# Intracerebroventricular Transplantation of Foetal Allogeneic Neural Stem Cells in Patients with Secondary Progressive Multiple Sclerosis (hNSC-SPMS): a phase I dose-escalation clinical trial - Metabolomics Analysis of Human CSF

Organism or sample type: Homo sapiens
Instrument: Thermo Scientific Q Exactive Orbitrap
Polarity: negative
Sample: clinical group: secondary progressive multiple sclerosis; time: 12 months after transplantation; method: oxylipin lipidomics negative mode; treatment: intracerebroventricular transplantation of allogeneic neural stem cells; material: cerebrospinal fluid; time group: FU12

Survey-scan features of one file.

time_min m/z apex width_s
0.63 206.9079 2.4e5 7
0.63 352.7736 2.3e5 4
0.63 718.6212 2.0e5 2
0.63 274.9566 1.7e5 3
0.63 186.9287 1.6e5 4
0.63 774.5829 1.5e5 1
0.63 764.5540 1.5e5 2
0.63 244.9639 1.3e5 1
0.63 762.5578 1.1e5 2
0.63 358.8431 3.1e5 2
0.63 272.9292 3.0e5 3
0.63 294.8148 2.9e5 2
0.63 476.7572 2.8e5 2
0.63 660.6625 2.2e5 2
0.63 260.9636 2.2e5 4
0.63 714.6277 2.2e5 2
0.63 398.8751 2.1e5 2
0.63 264.9274 2.0e5 3
0.63 292.8528 1.9e5 2
0.63 322.8257 1.7e5 2
0.63 302.8468 1.6e5 2
0.63 350.8112 1.5e5 2
0.63 270.9801 1.4e5 2
0.63 224.8648 1.2e5 2
0.63 122.9508 1.2e5 2
0.63 315.0188 1.1e5 1
0.64 526.6839 2.9e5 7
0.64 708.5926 2.9e5 2
0.64 264.8671 2.8e5 7
0.64 644.6426 2.5e5 3
0.64 324.8229 2.4e5 7
0.64 120.9535 2.4e5 6
0.64 274.9264 2.0e5 3
0.64 766.5517 1.9e5 2
0.64 180.0586 1.8e5 3
0.64 400.8720 1.7e5 2
0.64 516.7895 1.6e5 1
0.64 622.6782 1.6e5 7
0.64 326.8199 1.5e5 2
0.64 480.7043 1.5e5 4
0.64 214.9700 1.5e5 3
0.64 247.0436 1.3e5 2
0.64 586.6410 1.2e5 4
0.64 604.6534 1.2e5 2
0.64 700.5592 2.8e5 7
0.64 634.6133 2.8e5 7
0.64 754.5261 2.4e5 7
0.64 408.7699 2.4e5 7
0.64 756.5223 2.3e5 3
0.64 213.0488 1.9e5 3
0.64 594.6250 1.9e5 7
0.64 657.5591 1.9e5 6
0.64 468.7255 1.8e5 3
0.64 662.5731 1.8e5 2
0.64 663.5711 1.6e5 4
0.64 652.6303 1.5e5 2
0.64 164.9085 1.4e5 4
0.64 478.7071 1.4e5 2
0.64 667.5879 1.4e5 2
0.64 654.5833 1.3e5 2
0.64 450.7994 1.2e5 2
0.65 266.8642 2.7e5 3
0.65 260.9793 2.5e5 7
0.65 208.9049 1.9e5 6
0.65 627.5807 1.6e5 3
0.65 538.6632 1.6e5 7
0.65 598.6207 1.5e5 3
0.65 691.5530 1.2e5 3
0.65 269.2615 2.2e5 3
0.65 596.6222 1.9e5 3
0.65 775.4732 1.8e5 2
0.65 215.3616 1.6e5 2
0.65 271.2635 1.5e5 2
0.66 692.5274 3.0e5 6
0.66 748.4912 2.8e5 5
0.66 472.6729 2.5e5 6
0.66 596.5822 2.4e5 4
0.66 711.5019 2.2e5 4
0.66 770.4602 1.9e5 6
0.66 288.7693 3.2e5 5
0.66 647.1286 3.0e5 7
0.66 624.5842 2.8e5 6
0.66 658.5565 2.4e5 5
0.66 681.5245 2.4e5 3
0.66 134.8824 1.8e5 3
0.66 262.9761 1.8e5 6
0.66 254.8985 1.6e5 6
0.66 730.6395 1.5e5 5
0.66 601.5968 1.4e5 3
0.66 660.5310 1.3e5 2
0.66 408.7236 1.1e5 1
0.67 612.7250 3.0e5 6
0.67 634.5690 3.0e5 5
0.67 434.8547 2.8e5 7
0.67 622.5661 2.6e5 4
0.67 628.5365 2.4e5 4
0.67 644.5536 2.3e5 5
0.67 518.6524 2.2e5 7
0.67 252.9012 2.1e5 5
0.67 312.7970 1.7e5 6
0.67 460.6937 1.7e5 3
0.67 597.5573 1.6e5 3
0.67 593.5646 1.6e5 4
0.67 705.4883 1.5e5 5
0.67 656.5371 1.4e5 3
0.67 646.5530 1.3e5 3
0.67 552.7693 3.1e5 6
0.67 554.7662 3.0e5 7
0.67 687.5372 2.9e5 4
0.67 320.9347 2.8e5 6
0.67 670.6849 2.4e5 8
0.67 632.5287 2.4e5 4
0.67 112.9218 2.3e5 4
0.67 346.7275 2.2e5 3
0.67 464.6420 2.2e5 4
0.67 108.9006 2.2e5 4
0.67 398.6948 2.2e5 3
0.67 380.8904 2.1e5 7
0.67 316.7910 2.0e5 6
0.67 672.6809 1.9e5 6
0.67 392.7065 1.6e5 3
0.67 704.5102 1.5e5 2
0.67 728.6439 1.5e5 8
0.67 625.5381 1.4e5 3
0.67 598.5999 1.3e5 3
0.67 662.5277 1.2e5 3
0.67 636.5670 1.2e5 3
0.68 240.9816 3.1e5 5
0.68 624.5631 3.0e5 5
0.68 314.7942 2.9e5 5
0.68 683.5203 2.8e5 4
0.68 492.8134 2.6e5 5
0.68 741.4808 2.6e5 4
0.68 651.5467 2.1e5 5
0.68 740.4840 2.0e5 2
0.68 658.5115 2.0e5 2
0.68 466.6816 2.0e5 3
0.68 659.5555 2.0e5 5
0.68 763.4468 1.9e5 6
0.68 244.8092 1.9e5 3
0.68 690.4857 1.8e5 3
0.68 587.5736 1.8e5 3
0.68 410.7208 1.7e5 5
0.68 597.5807 1.7e5 5
0.68 682.5233 1.7e5 2
0.68 624.7370 1.7e5 3
0.68 110.8976 1.7e5 3
0.68 648.1288 1.6e5 7
0.68 752.4370 1.4e5 3
0.68 788.4323 3.3e5 4
0.68 595.5834 3.2e5 5
0.68 318.9377 3.1e5 7
0.68 110.9247 3.0e5 5
0.68 646.5280 3.0e5 4
0.68 593.5865 2.9e5 4
0.68 696.4768 2.7e5 4
0.68 657.5136 2.7e5 3
0.68 582.5565 2.7e5 4
0.68 530.6314 2.6e5 5
0.68 294.8037 2.6e5 7
0.68 599.5994 2.5e5 6
0.68 706.4833 2.5e5 3
0.68 638.5181 2.5e5 4
0.68 404.6864 2.3e5 4
0.68 514.6138 2.2e5 4
0.68 423.0740 2.2e5 7
0.68 304.7652 2.1e5 4
0.68 334.8382 2.0e5 3
0.68 630.5314 1.9e5 2
0.68 600.5976 1.9e5 5
0.68 702.5115 1.7e5 4
0.68 686.4928 1.6e5 3
0.68 626.5602 1.5e5 3
0.68 769.4612 1.5e5 3
0.68 250.8345 1.5e5 3
0.68 742.5030 1.4e5 3
0.68 655.5162 1.4e5 4
0.68 276.7892 1.2e5 3
0.69 654.5410 3.1e5 5
0.69 256.8353 3.1e5 6
0.69 740.4547 3.0e5 4
0.69 201.0340 3.0e5 6
0.69 679.5033 2.9e5 4
0.69 616.6423 2.7e5 6
0.69 707.4852 2.6e5 4
0.69 254.8381 2.5e5 5
0.69 222.9987 2.4e5 7
0.69 248.9782 2.4e5 4
0.69 292.8067 2.4e5 7
0.69 340.7366 2.3e5 4
0.69 163.0239 2.2e5 10
0.69 144.9538 2.0e5 3
0.69 708.4810 2.0e5 4
0.69 712.5000 1.8e5 3
0.69 682.5450 1.4e5 3
0.69 224.8188 1.4e5 3
0.69 308.9056 1.4e5 3
0.69 426.8196 1.2e5 2
0.70 684.4949 3.3e5 4
0.70 764.4437 3.0e5 4
0.70 246.8062 2.9e5 4
0.70 672.5147 2.8e5 4
0.70 655.5393 2.6e5 4
0.70 612.6490 2.4e5 6
0.70 501.0868 2.4e5 8
0.70 336.8349 2.3e5 4
0.70 248.8034 2.3e5 3
0.70 366.8644 2.3e5 5
0.70 296.8008 2.1e5 6
0.70 494.7348 2.1e5 5
0.70 306.7625 2.0e5 3
0.70 237.0018 1.9e5 3
0.70 226.8158 1.9e5 4
0.70 742.4521 1.9e5 3
0.70 186.9406 1.8e5 2
0.70 258.8324 1.7e5 6
0.70 624.6749 1.7e5 7
0.70 592.5877 1.7e5 4
0.70 412.7179 1.6e5 4
0.70 187.0371 3.3e5 6
0.70 732.4706 3.2e5 4
0.70 795.4208 3.1e5 4
0.70 194.9724 2.9e5 6
0.70 111.0074 2.7e5 10
0.70 440.7701 2.7e5 5
0.70 173.0083 2.7e5 7
0.70 247.0437 2.7e5 3
0.70 651.5221 2.5e5 6
0.70 627.5360 2.5e5 3
0.70 599.5556 2.2e5 3
0.70 368.8612 2.2e5 4
0.70 382.1003 2.1e5 4
0.70 279.0390 1.9e5 8
0.70 154.0612 1.9e5 15
0.70 400.7381 1.8e5 6
0.70 674.5997 1.8e5 5
0.70 730.5632 1.8e5 4
0.70 672.6043 1.8e5 7
0.70 436.7761 1.8e5 4
0.70 642.5559 1.8e5 3
0.70 160.9613 1.4e5 4
0.70 614.7220 1.4e5 7
0.70 185.9807 1.3e5 6
0.70 552.6938 1.2e5 2
0.71 390.8436 3.2e5 3
0.71 554.6905 3.1e5 4
0.71 656.5149 2.0e5 3
0.71 303.0830 1.6e5 3
0.71 256.0594 1.6e5 6
0.71 732.5587 1.6e5 7
0.71 146.0642 1.5e5 8
0.71 146.0448 1.5e5 3
0.71 392.8409 1.4e5 2
0.71 350.9007 1.4e5 2
0.71 614.6461 3.2e5 5
0.71 506.7603 2.6e5 7
0.71 388.8465 2.5e5 3
0.71 219.0449 2.5e5 7
0.71 448.8020 2.2e5 6
0.71 250.9469 2.1e5 3
0.71 500.7258 2.1e5 4
0.71 566.7165 2.1e5 7
0.71 508.7573 1.8e5 7
0.71 145.0131 1.7e5 4
0.71 326.8498 1.6e5 5
0.72 151.0601 3.0e5 4
0.72 130.0399 2.9e5 4
0.72 142.9975 2.5e5 3
0.72 596.6225 1.9e5 4
0.72 274.9264 1.5e5 3
0.72 704.5997 1.4e5 2
0.72 468.7255 1.4e5 2
0.72 334.8821 1.2e5 2
0.72 586.6834 2.9e5 4
0.72 650.6336 2.6e5 2
0.72 706.5959 2.6e5 2
0.72 656.6686 2.2e5 2
0.72 416.8017 2.1e5 3
0.72 708.5924 1.9e5 2
0.72 226.9655 1.7e5 2
0.72 340.9165 1.4e5 2
0.72 596.7121 1.4e5 2
0.72 358.8430 1.4e5 2
0.72 132.0555 1.3e5 4
0.72 315.0934 1.3e5 3
0.72 124.0504 1.3e5 4
0.72 484.7913 1.2e5 2
0.72 294.8151 1.1e5 7
0.73 238.9314 3.0e5 2
0.73 598.7098 3.0e5 2
0.73 540.7511 2.9e5 2
0.73 482.7928 2.7e5 2
0.73 131.0336 2.5e5 5
0.73 149.0444 2.4e5 8
0.73 480.7954 2.3e5 2
0.73 534.7158 2.2e5 3
0.73 600.7069 2.2e5 2
0.73 538.7537 2.0e5 2
0.73 542.7491 1.9e5 2
0.73 658.6655 1.6e5 2
0.73 306.9192 1.5e5 1
0.73 476.7570 1.5e5 2
0.73 424.8349 1.2e5 2
0.73 136.0505 1.2e5 3
0.73 213.0488 1.1e5 2
0.73 120.0554 2.3e5 5
0.73 150.0662 2.3e5 4
0.73 151.0251 1.9e5 8
0.73 236.8561 1.5e5 3
0.73 364.8778 1.4e5 2
0.73 550.7746 1.0e5 2
0.74 207.0504 2.3e5 6
0.74 115.0388 1.7e5 9
0.74 134.0348 1.3e5 3
0.74 575.1063 9.8e4 5
0.74 395.0962 8.7e4 3
0.74 274.9885 8.2e4 4
0.74 706.4849 8.1e4 2
0.74 199.0187 1.5e5 4
0.74 148.0506 1.5e5 4
0.74 137.0709 1.0e5 2
0.74 130.9430 9.6e4 4
0.74 742.4542 8.4e4 2
0.74 708.4827 8.2e4 1
0.75 254.8984 9.3e4 1
0.75 656.5144 8.6e4 2
0.75 115.9194 1.3e5 6
0.75 252.9014 1.2e5 1
0.75 180.0658 6.8e4 5
0.76 154.8975 1.9e5 3
0.76 156.8944 1.3e5 4
0.76 230.9495 6.6e4 3
0.76 118.0497 6.0e4 1
0.77 129.8918 2.5e5 4
0.77 134.8824 1.6e5 4
0.77 242.9787 6.7e4 3
0.77 364.7208 5.7e4 3
0.77 624.7364 4.9e4 3
0.77 193.0233 4.5e4 1
0.77 246.8063 1.9e5 4
0.77 228.9932 1.0e5 4
0.77 228.9523 9.6e4 4
0.77 302.7681 9.5e4 3
0.77 133.8859 8.3e4 4
0.77 566.7789 7.7e4 2
0.77 496.6156 7.3e4 4
0.77 243.9312 6.9e4 4
0.77 214.7017 5.5e4 2
0.77 422.6795 4.9e4 3
0.77 482.6353 4.6e4 2
0.78 168.8353 3.2e5 3
0.78 172.8292 2.3e5 3
0.78 339.8978 2.2e5 3
0.78 341.8947 2.0e5 3
0.78 304.7653 1.6e5 4
0.78 166.8347 1.3e5 4
0.78 244.8093 1.1e5 4
0.78 174.8281 1.0e5 3
0.78 554.5738 8.4e4 3
0.78 438.6568 6.8e4 3
0.78 307.9151 6.4e4 2
0.78 259.0226 6.0e4 5
0.78 281.0362 5.6e4 4
0.78 552.5772 5.3e4 3
0.78 132.8990 4.2e4 2
0.78 204.8248 4.1e4 3
0.78 366.7179 4.0e4 2
0.78 426.8198 3.6e4 4
0.78 262.7841 2.9e5 4
0.78 136.8905 2.8e5 3
0.78 260.7871 1.9e5 4
0.78 306.7624 1.5e5 5
0.78 219.8451 1.2e5 6
0.78 232.9882 1.2e5 5
0.78 320.7427 1.2e5 4
0.78 248.8035 1.2e5 5
0.78 135.8937 1.0e5 3
0.78 322.7398 1.0e5 4
0.78 267.9444 1.0e5 3
0.78 168.8314 8.0e4 5
0.78 343.8917 8.0e4 2
0.78 215.3614 7.2e4 2
0.78 266.7787 7.2e4 3
0.78 355.8927 7.2e4 4
0.78 177.8591 6.7e4 4
0.78 612.5327 6.4e4 3
0.78 424.6770 6.2e4 2
0.78 614.5301 6.0e4 3
0.78 480.6381 5.9e4 3
0.78 178.8580 5.6e4 4
0.78 378.7012 5.4e4 3
0.78 188.8471 4.8e4 3
0.78 174.8602 4.7e4 4
0.78 478.6411 4.1e4 2
0.78 176.8580 3.3e4 4
0.79 153.8676 2.9e5 2
0.79 255.8399 2.7e5 3
0.79 253.8429 2.7e5 3
0.79 255.8222 2.3e5 5
0.79 257.8192 2.3e5 5
